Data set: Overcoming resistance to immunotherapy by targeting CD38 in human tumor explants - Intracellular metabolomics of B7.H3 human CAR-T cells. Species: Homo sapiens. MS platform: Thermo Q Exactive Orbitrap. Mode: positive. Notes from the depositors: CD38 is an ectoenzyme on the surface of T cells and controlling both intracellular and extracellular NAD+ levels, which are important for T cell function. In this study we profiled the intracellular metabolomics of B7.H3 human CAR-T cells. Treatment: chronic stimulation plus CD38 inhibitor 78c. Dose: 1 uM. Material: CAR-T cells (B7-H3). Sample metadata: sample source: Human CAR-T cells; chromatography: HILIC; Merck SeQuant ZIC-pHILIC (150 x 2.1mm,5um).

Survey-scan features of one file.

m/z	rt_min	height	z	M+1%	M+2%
128.118	1.49	6.4e5	-	-	-
198.124	1.49	6.3e5	-	-	-
152.119	1.49	6.3e5	-	-	-
203.093	1.49	6.3e5	-	-	-
244.120	1.49	6.3e5	-	-	-
204.088	1.49	6.3e5	-	-	-
207.088	1.49	6.1e5	-	-	-
173.083	1.49	6.0e5	-	-	-
214.109	1.49	6.0e5	-	-	-
210.135	1.49	5.9e5	-	-	-
121.076	1.49	5.9e5	-	-	-
262.130	1.49	5.9e5	-	-	-
186.124	1.49	5.9e5	-	-	-
243.136	1.49	5.9e5	-	-	-
100.051	1.49	5.8e5	-	-	-
194.093	1.49	5.7e5	-	-	-
191.129	1.49	5.7e5	-	-	-
123.092	1.49	5.7e5	-	-	-
209.140	1.49	5.7e5	-	-	-
174.078	1.49	5.7e5	-	-	-
271.131	1.49	5.6e5	-	-	-
217.109	1.49	5.5e5	-	-	-
230.104	1.49	5.4e5	-	-	-
234.099	1.49	5.4e5	-	-	-
221.115	1.49	5.4e5	-	-	-
120.056	1.49	5.4e5	-	-	-
127.062	1.49	5.4e5	-	-	-
166.109	1.49	5.3e5	-	-	-
172.072	1.49	5.2e5	-	-	-
114.103	1.49	5.2e5	-	-	-
130.061	1.49	5.1e5	-	-	-
167.129	1.49	5.1e5	-	-	-
99.092	1.49	5.1e5	-	-	-
221.140	1.49	5.0e5	-	-	-
205.120	1.49	5.0e5	-	-	-
192.113	1.49	4.9e5	-	-	-
228.124	1.49	4.7e5	-	-	-
176.082	1.49	4.7e5	-	-	-
215.104	1.49	4.7e5	-	-	-
230.140	1.49	4.6e5	-	-	-
168.088	1.49	4.6e5	-	-	-
166.062	1.49	4.5e5	-	-	-
107.061	1.49	4.5e5	-	-	-
169.097	1.49	4.5e5	-	-	-
208.109	1.49	4.4e5	-	-	-
241.120	1.49	4.4e5	-	-	-
127.098	1.49	4.3e5	-	-	-
153.066	1.49	4.3e5	-	-	-
170.129	1.49	4.2e5	-	-	-
206.140	1.49	4.1e5	-	-	-
150.078	1.49	4.1e5	-	-	-
219.136	1.49	4.0e5	-	-	-
115.050	1.49	4.0e5	-	-	-
138.077	1.49	4.0e5	-	-	-
201.114	1.49	3.9e5	-	-	-
231.099	1.49	3.9e5	-	-	-
162.067	1.49	3.9e5	-	-	-
180.125	1.49	3.9e5	-	-	-
258.135	1.49	3.9e5	-	-	-
164.118	1.49	3.8e5	-	-	-
255.135	1.49	3.8e5	-	-	-
256.131	1.49	3.8e5	-	-	-
113.107	1.49	3.8e5	-	-	-
139.050	1.49	3.8e5	-	-	-
200.094	1.49	3.6e5	-	-	-
189.077	1.49	3.6e5	-	-	-
245.151	1.49	3.5e5	-	-	-
190.098	1.49	3.4e5	-	-	-
159.113	1.49	3.3e5	-	-	-
212.103	1.49	3.3e5	-	-	-
114.055	1.49	3.3e5	-	-	-
249.135	1.49	3.3e5	-	-	-
162.078	1.49	3.2e5	-	-	-
231.124	1.49	3.0e5	-	-	-
194.129	1.49	2.9e5	-	-	-
100.087	1.49	2.7e5	-	-	-
301.141	1.49	2.4e5	-	-	-
629.552	1.57	8.2e5	1	39	-
682.364	1.57	3.0e5	-	-	-
932.624	1.57	2.6e5	-	-	-
627.535	1.59	1.5e6	1	40	-
638.338	1.59	1.2e6	1	28	-
838.560	1.59	1.2e6	1	50	-
836.547	1.59	8.3e5	1	51	-
812.548	1.59	8.0e5	1	45	-
887.565	1.59	7.9e5	1	48	-
814.562	1.59	6.2e5	1	49	-
880.591	1.59	5.2e5	-	-	-
930.608	1.59	4.5e5	-	-	-
889.580	1.59	3.9e5	1	76	-
909.548	1.59	3.1e5	-	-	-
625.519	1.59	2.8e5	-	-	-
748.528	1.61	2.1e6	1	50	-
776.559	1.61	1.9e6	1	48	-
772.585	1.61	1.5e6	1	46	-
637.306	1.61	1.5e6	1	39	-
792.554	1.61	1.2e6	1	45	-
680.481	1.61	1.1e6	1	46	-
663.455	1.61	1.1e6	1	47	-
798.634	1.61	7.1e5	1	39	-
